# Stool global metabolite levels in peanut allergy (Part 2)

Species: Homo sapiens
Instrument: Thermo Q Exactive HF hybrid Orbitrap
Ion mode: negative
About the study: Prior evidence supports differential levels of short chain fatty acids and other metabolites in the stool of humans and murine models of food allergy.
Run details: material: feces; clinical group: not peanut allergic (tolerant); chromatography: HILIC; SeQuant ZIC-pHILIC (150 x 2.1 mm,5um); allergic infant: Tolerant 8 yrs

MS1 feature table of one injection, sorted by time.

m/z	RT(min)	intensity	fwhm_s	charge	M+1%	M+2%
129.0550	12.36	3.7e4	28	-	-	-
122.0239	12.38	1.5e5	5	-	-	-
195.0406	12.38	8.9e4	12	-	-	-
91.0389	12.38	4.9e4	33	-	-	-
134.9605	12.38	3.9e4	8	-	-	-
93.0179	12.38	3.4e4	21	-	-	-
128.0709	12.41	4.6e4	32	-	-	-
129.0185	12.43	7.0e4	15	-	-	-
130.0866	12.45	7.4e4	291	-	-	-
335.1458	12.45	5.5e4	21	-	-	-
96.9763	12.45	4.8e4	9	-	-	-
116.9957	12.45	4.2e4	14	-	-	-
165.0187	12.45	3.5e4	20	-	-	-
184.9674	12.45	3.3e4	35	-	-	-
242.0338	12.47	2.4e5	17	1	6	-
230.0126	12.47	2.4e5	12	1	10	-
244.1413	12.47	6.1e4	17	-	-	-
103.9980	12.47	3.7e4	26	-	-	-
123.9013	12.49	3.9e4	26	-	-	-
138.0223	12.53	5.9e4	14	-	-	-
96.9763	12.53	5.1e4	7	-	-	-
94.9626	12.53	4.4e4	7	-	-	-
166.0140	12.56	1.8e5	22	1	6	-
216.1350	12.56	9.6e4	13	-	-	-
157.0136	12.56	7.0e4	12	-	-	-
424.1095	12.56	6.9e4	17	1	19	-
140.9650	12.56	4.1e4	30	-	-	-
115.0392	12.56	3.8e4	11	-	-	-
485.1511	12.56	3.7e4	50	-	-	-
164.0559	12.56	3.4e4	18	-	-	-
221.9717	12.58	4.1e4	20	-	-	-
128.0709	12.58	3.9e4	39	-	-	-
94.9966	12.60	3.8e4	8	-	-	-
122.9667	12.62	6.2e4	25	-	-	-
251.1148	12.65	4.4e4	16	-	-	-
96.9763	12.65	4.2e4	5	-	-	-
313.1405	12.67	1.4e5	14	1	15	-
167.9966	12.67	7.8e4	13	-	-	-
140.9648	12.67	4.6e4	14	-	-	-
163.0243	12.69	1.8e5	13	1	5	-
291.1562	12.69	1.2e5	14	1	11	-
433.1826	12.69	9.5e4	18	-	-	-
94.9960	12.69	4.2e4	8	-	-	-
89.0383	12.69	3.7e4	12	-	-	-
182.0086	12.69	3.4e4	18	-	-	-
101.0234	12.71	1.3e5	14	-	-	-
133.0135	12.71	9.7e4	12	-	-	-
132.0658	12.71	5.2e4	14	-	-	-
231.9638	12.73	4.9e4	7	-	-	-
94.9626	12.73	4.7e4	6	-	-	-
115.0392	12.73	4.0e4	5	-	-	-
275.1248	12.73	3.7e4	14	-	-	-
103.9980	12.73	3.5e4	16	-	-	-
259.0457	12.76	5.6e4	25	-	-	-
263.1148	12.76	4.4e4	15	-	-	-
91.0385	12.76	4.1e4	9	-	-	-
132.0296	12.76	3.9e4	11	-	-	-
314.0882	12.76	3.8e4	15	-	-	-
210.0074	12.78	9.1e4	10	-	-	-
128.0345	12.78	5.4e4	23	-	-	-
102.9850	12.78	4.9e4	9	-	-	-
103.0026	12.78	4.4e4	5	-	-	-
146.9653	12.78	3.3e4	37	-	-	-
171.0293	12.82	6.2e4	12	-	-	-
232.0916	12.82	4.3e4	12	-	-	-
231.9658	12.84	4.0e4	14	-	-	-
92.0205	12.84	3.7e4	16	-	-	-
179.0015	12.86	4.7e4	15	-	-	-
128.0345	12.86	4.3e4	15	-	-	-
96.9763	12.86	4.1e4	16	-	-	-
207.0201	12.88	8.8e4	31	-	-	-
223.0608	12.88	4.4e4	16	-	-	-
91.0387	12.93	5.3e4	13	-	-	-
129.0549	12.93	3.5e4	44	-	-	-
94.9960	12.96	4.1e4	10	-	-	-
209.0121	12.98	7.5e4	13	-	-	-
404.1043	12.98	6.2e4	25	1	13	-
117.0183	12.98	5.6e4	8	-	-	-
246.9889	12.98	5.5e4	13	-	-	-
147.0293	12.98	4.1e4	6	-	-	-
121.0286	13.00	1.6e5	78	-	-	-
96.9763	13.00	4.3e4	10	-	-	-
289.1406	13.00	3.6e4	17	-	-	-
220.0821	13.02	6.7e4	16	-	-	-
129.0550	13.02	3.8e4	41	-	-	-
157.0136	13.04	4.5e4	24	-	-	-
123.9012	13.04	3.6e4	9	-	-	-
194.9964	13.06	1.2e5	12	-	-	-
187.0244	13.06	1.1e5	14	1	8	-
167.0013	13.06	7.0e4	13	-	-	-
247.0456	13.06	6.9e4	17	1	5	-
98.0237	13.06	3.5e4	36	-	-	-
103.9980	13.06	3.5e4	13	-	-	-
349.1613	13.08	1.9e5	17	1	14	-
309.0978	13.08	4.2e4	11	-	-	-
116.0708	13.10	1.4e5	160	-	-	-
93.0003	13.10	4.0e4	27	-	-	-
385.0921	13.10	4.0e4	17	-	-	-
307.1510	13.12	2.4e5	15	1	10	-
94.9964	13.12	4.1e4	29	-	-	-
